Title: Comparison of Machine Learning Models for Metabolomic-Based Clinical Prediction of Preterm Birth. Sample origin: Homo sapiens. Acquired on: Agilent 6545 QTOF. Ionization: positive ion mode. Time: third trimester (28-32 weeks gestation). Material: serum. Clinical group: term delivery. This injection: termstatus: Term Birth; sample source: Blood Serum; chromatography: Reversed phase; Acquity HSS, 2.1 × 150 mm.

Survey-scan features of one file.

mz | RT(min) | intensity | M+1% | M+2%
90.976 | 7.96 | 6.2e2 | - | -
404.269 | 7.97 | 8.6e2 | - | -
321.107 | 7.97 | 6.5e2 | - | -
213.128 | 7.97 | 6.0e2 | - | -
292.187 | 7.97 | 5.8e2 | - | -
367.210 | 7.98 | 1.7e3 | 22 | -
385.221 | 7.99 | 2.7e3 | 18 | -
379.208 | 7.99 | 1.0e3 | - | -
225.195 | 7.99 | 8.5e2 | - | -
447.775 | 7.99 | 8.5e2 | - | -
212.088 | 7.99 | 1.3e3 | - | -
172.169 | 8.00 | 3.2e3 | 13 | -
425.260 | 8.00 | 1.7e3 | - | -
277.141 | 8.01 | 3.3e3 | 16 | -
273.145 | 8.01 | 1.1e3 | - | -
251.162 | 8.01 | 7.9e2 | - | -
425.762 | 8.01 | 6.5e2 | - | -
223.166 | 8.01 | 5.6e2 | - | -
249.146 | 8.03 | 3.8e3 | - | -
403.749 | 8.04 | 5.9e2 | - | -
385.137 | 8.05 | 1.7e3 | 17 | -
225.148 | 8.05 | 9.4e2 | - | -
247.130 | 8.05 | 2.4e3 | - | -
250.149 | 8.06 | 6.0e2 | - | -
381.234 | 8.06 | 5.9e2 | - | -
275.184 | 8.07 | 7.9e2 | - | -
223.130 | 8.07 | 1.5e3 | - | -
209.153 | 8.08 | 9.5e2 | - | -
461.271 | 8.08 | 7.6e2 | - | -
261.109 | 8.09 | 8.4e2 | - | -
307.187 | 8.10 | 2.3e3 | 18 | -
402.247 | 8.11 | 5.7e2 | - | -
178.122 | 8.11 | 2.2e3 | 11 | -
212.088 | 8.12 | 2.2e3 | 25 | -
385.220 | 8.12 | 2.2e3 | 20 | -
367.210 | 8.12 | 1.8e3 | - | -
68.993 | 8.12 | 1.2e3 | - | -
417.245 | 8.12 | 7.8e2 | - | -
232.601 | 8.12 | 7.5e2 | - | -
425.213 | 8.13 | 2.3e3 | 19 | -
265.104 | 8.13 | 1.0e3 | - | -
271.130 | 8.14 | 9.0e2 | - | -
325.161 | 8.14 | 8.8e2 | - | -
250.178 | 8.15 | 1.9e3 | - | -
403.248 | 8.15 | 6.9e2 | - | -
225.128 | 8.15 | 6.6e2 | - | -
84.959 | 8.15 | 1.7e3 | - | -
305.171 | 8.15 | 1.0e3 | - | -
125.986 | 8.16 | 3.2e3 | - | -
337.161 | 8.17 | 6.8e2 | - | -
265.141 | 8.18 | 9.6e2 | - | -
183.069 | 8.18 | 6.1e2 | - | -
305.208 | 8.19 | 1.2e3 | - | -
472.302 | 8.20 | 2.3e3 | 24 | -
140.068 | 8.20 | 9.7e2 | - | -
230.113 | 8.20 | 7.5e2 | - | -
224.096 | 8.20 | 6.9e2 | - | -
450.320 | 8.20 | 1.2e3 | - | -
285.065 | 8.20 | 1.1e3 | - | -
414.299 | 8.20 | 9.0e2 | - | -
257.070 | 8.20 | 7.8e2 | - | -
307.151 | 8.20 | 7.3e2 | - | -
373.218 | 8.20 | 6.8e2 | - | -
244.637 | 8.20 | 6.7e2 | - | -
652.400 | 8.20 | 6.2e2 | 63 | -
179.143 | 8.21 | 1.8e3 | - | -
432.309 | 8.21 | 7.8e2 | - | -
347.266 | 8.21 | 6.5e2 | - | -
302.304 | 8.21 | 1.6e3 | - | -
608.374 | 8.21 | 1.2e3 | 60 | -
630.386 | 8.21 | 8.2e2 | 69 | -
607.395 | 8.21 | 7.7e2 | - | -
129.562 | 8.21 | 6.1e2 | - | -
606.381 | 8.22 | 1.6e3 | - | -
183.175 | 8.22 | 7.5e2 | - | -
219.135 | 8.23 | 2.9e3 | - | -
265.176 | 8.23 | 1.3e3 | - | -
223.167 | 8.23 | 9.5e2 | - | -
309.130 | 8.24 | 1.5e3 | 29 | -
586.861 | 8.24 | 7.4e2 | - | -
253.140 | 8.25 | 3.3e3 | 13 | -
275.122 | 8.25 | 1.8e3 | - | -
155.570 | 8.25 | 1.5e3 | - | -
241.123 | 8.25 | 9.1e2 | - | -
269.105 | 8.25 | 7.0e2 | - | -
405.187 | 8.25 | 4.2e3 | 17 | -
176.143 | 8.25 | 1.3e3 | - | -
343.208 | 8.25 | 9.2e2 | - | -
213.148 | 8.26 | 1.7e3 | - | -
564.347 | 8.26 | 1.4e3 | 66 | -
387.179 | 8.26 | 1.6e3 | 31 | -
316.187 | 8.26 | 1.2e3 | - | -
586.360 | 8.27 | 1.2e3 | - | -
404.205 | 8.27 | 9.6e2 | - | -
542.835 | 8.27 | 8.7e2 | - | -
425.135 | 8.27 | 1.1e3 | 31 | -
323.145 | 8.27 | 5.8e2 | - | -
291.205 | 8.28 | 1.3e3 | 23 | -
542.334 | 8.28 | 1.5e3 | - | -
269.208 | 8.28 | 9.6e2 | - | -
